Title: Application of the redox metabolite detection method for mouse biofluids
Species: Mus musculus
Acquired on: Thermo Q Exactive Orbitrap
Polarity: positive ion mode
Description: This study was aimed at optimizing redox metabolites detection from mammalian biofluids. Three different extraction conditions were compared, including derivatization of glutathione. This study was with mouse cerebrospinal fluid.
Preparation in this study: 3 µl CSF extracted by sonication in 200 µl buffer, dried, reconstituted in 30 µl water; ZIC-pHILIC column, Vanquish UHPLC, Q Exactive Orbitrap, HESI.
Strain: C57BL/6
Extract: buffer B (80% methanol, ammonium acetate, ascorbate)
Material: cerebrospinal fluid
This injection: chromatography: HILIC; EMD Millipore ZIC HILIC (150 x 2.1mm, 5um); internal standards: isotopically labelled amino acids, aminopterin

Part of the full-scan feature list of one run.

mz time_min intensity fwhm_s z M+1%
200.103 8.03 7.0e4 21 - -
258.044 8.03 5.5e4 27 - -
717.059 8.03 4.5e4 18 - -
214.071 8.03 4.1e4 22 - -
146.117 8.03 4.0e4 16 - -
407.022 8.03 3.0e4 16 - -
193.046 8.03 2.9e4 13 - -
170.117 8.03 2.8e4 131 - -
204.009 8.03 2.8e4 10 - -
376.084 8.03 2.5e4 12 - -
332.064 8.03 2.3e4 9 - -
752.512 8.03 2.2e4 12 - -
285.046 8.03 2.1e4 15 - -
374.049 8.03 2.1e4 9 - -
222.112 8.03 2.0e4 44 - -
436.979 8.03 2.0e4 13 - -
461.055 8.03 2.0e4 10 - -
476.198 8.03 1.9e4 10 - -
334.013 8.03 1.9e4 19 - -
214.091 8.06 7.7e4 66 - -
347.012 8.06 7.6e4 18 - -
475.051 8.06 7.2e4 25 - -
216.031 8.06 7.0e4 18 - -
338.049 8.06 5.9e4 21 - -
173.066 8.06 5.6e4 13 - -
171.070 8.06 5.6e4 10 - -
319.022 8.06 5.4e4 15 - -
98.984 8.06 5.1e4 24 - -
341.004 8.06 5.0e4 16 - -
359.001 8.06 5.0e4 18 - -
174.992 8.06 4.7e4 51 - -
337.019 8.06 4.4e4 18 - -
232.081 8.06 4.1e4 21 - -
649.047 8.06 4.0e4 28 - -
174.071 8.06 3.8e4 13 - -
505.032 8.06 3.7e4 24 - -
157.122 8.06 3.1e4 119 - -
200.040 8.06 3.0e4 33 - -
477.033 8.06 2.9e4 19 - -
142.086 8.06 2.6e4 45 - -
